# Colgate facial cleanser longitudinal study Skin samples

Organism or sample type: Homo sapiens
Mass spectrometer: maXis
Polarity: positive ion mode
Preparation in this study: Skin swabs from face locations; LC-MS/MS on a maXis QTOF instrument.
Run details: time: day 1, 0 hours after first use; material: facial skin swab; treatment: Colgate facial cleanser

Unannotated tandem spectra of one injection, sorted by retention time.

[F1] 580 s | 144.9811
144.982 [100]
128.067 [10]
122.060 [2]
122.020 [3]
121.964 [50]

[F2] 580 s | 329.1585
329.156 [100]
327.134 [21]
270.279 [20]
255.134 [19]
252.985 [20]
212.960 [22]
141.094 [32]
121.099 [25]
115.073 [17]
109.105 [24]

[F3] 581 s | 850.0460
850.044 [40]
809.001 [24]
808.001 [100]
675.989 [13]
563.964 [10]
543.956 [9]
299.929 [7]
236.960 [6]
233.171 [9]
117.092 [7]

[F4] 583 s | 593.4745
593.470 [100]
591.468 [7]
591.259 [6]
310.312 [8]
306.197 [7]
297.100 [8]
267.159 [7]
239.247 [8]
210.157 [6]
200.183 [6]

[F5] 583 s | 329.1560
329.154 [100]
327.167 [11]
311.210 [15]
267.155 [12]
179.065 [12]
175.135 [17]
149.130 [20]
135.080 [16]
123.077 [15]
85.059 [19]

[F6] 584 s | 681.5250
681.527 [100]
678.601 [6]
678.418 [6]
337.107 [6]
279.181 [6]
261.916 [6]
250.259 [7]
143.110 [6]
122.099 [6]
95.088 [6]

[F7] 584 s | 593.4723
593.476 [100]
591.466 [9]
461.263 [6]
311.183 [7]
310.311 [9]
299.069 [7]
275.179 [7]
233.230 [7]
157.099 [6]
113.055 [7]

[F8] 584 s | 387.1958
387.197 [100]
331.206 [17]
295.192 [17]
272.205 [15]
269.134 [21]
181.122 [24]
173.123 [14]
167.036 [16]
145.106 [18]
125.019 [15]

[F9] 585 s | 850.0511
850.049 [40]
809.010 [17]
807.998 [100]
675.974 [12]
261.187 [6]
233.173 [14]
228.916 [5]
175.130 [7]
173.153 [15]
117.088 [15]

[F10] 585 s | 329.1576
329.158 [100]
327.073 [10]
292.197 [7]
217.121 [9]
189.115 [8]
145.102 [8]
121.104 [9]
115.038 [8]
99.046 [10]
91.059 [9]

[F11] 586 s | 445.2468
429.070 [49]
427.224 [38]
359.023 [100]
331.262 [40]
276.242 [44]
200.026 [45]
183.099 [40]
153.056 [41]
139.070 [53]
97.060 [40]

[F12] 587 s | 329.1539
329.156 [100]
327.149 [28]
296.300 [26]
291.222 [19]
255.120 [40]
207.121 [18]
203.861 [21]
203.134 [20]
143.073 [25]
103.038 [29]

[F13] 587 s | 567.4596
567.459 [38]
565.562 [66]
551.529 [11]
311.313 [27]
310.309 [85]
309.324 [13]
282.277 [100]
281.296 [11]
179.102 [11]
125.097 [11]

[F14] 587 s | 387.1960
387.195 [100]
385.255 [16]
385.173 [10]
369.399 [9]
342.197 [11]
267.216 [9]
195.084 [7]
183.059 [11]
137.091 [12]
125.016 [10]

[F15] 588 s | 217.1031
217.102 [100]
200.089 [28]
190.089 [23]
112.122 [13]
104.053 [18]

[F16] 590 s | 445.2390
445.237 [100]
443.339 [16]
443.228 [30]
443.181 [18]
425.176 [12]
239.170 [12]
213.116 [20]
211.169 [13]
184.215 [16]
177.159 [12]

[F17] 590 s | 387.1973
385.277 [95]
385.252 [80]
369.268 [58]
352.221 [75]
310.214 [85]
307.207 [64]
293.247 [100]
182.155 [62]
181.078 [82]
111.083 [75]

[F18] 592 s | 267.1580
249.142 [39]
231.205 [52]
185.091 [30]
163.111 [69]
123.081 [51]
109.100 [100]

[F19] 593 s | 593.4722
593.480 [100]
591.444 [23]
339.263 [9]
337.138 [12]
313.280 [10]
288.105 [9]
249.225 [9]
217.179 [9]
123.084 [9]
97.067 [10]

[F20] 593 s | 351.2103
351.213 [100]
349.262 [16]
349.194 [45]
349.110 [42]
293.210 [24]
291.155 [13]
235.053 [22]
149.092 [15]
141.089 [22]
101.069 [26]

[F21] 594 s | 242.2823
242.286 [100]
225.117 [21]
166.003 [6]
125.096 [13]
116.975 [13]
97.064 [11]

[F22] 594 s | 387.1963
387.199 [100]
385.283 [20]
385.257 [35]
364.075 [15]
350.230 [11]
341.190 [14]
283.265 [22]
255.107 [49]
250.998 [19]
123.079 [29]

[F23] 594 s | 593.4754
593.478 [100]
591.483 [12]
578.582 [9]
327.325 [8]
293.242 [7]
283.262 [7]
283.113 [7]
277.139 [8]
235.086 [8]
142.938 [8]

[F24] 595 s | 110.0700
110.070 [100]
100.941 [2]

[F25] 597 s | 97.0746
97.075 [100]
88.002 [34]
87.945 [40]
87.003 [54]

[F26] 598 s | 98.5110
97.009 [37]
96.011 [19]
94.943 [12]
92.945 [11]
90.945 [13]
88.002 [19]
87.003 [100]
78.998 [12]
77.997 [17]

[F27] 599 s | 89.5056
88.002 [14]
87.002 [100]
82.995 [13]
78.000 [15]

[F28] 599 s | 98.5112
90.945 [31]
88.003 [19]
87.003 [100]
77.997 [14]
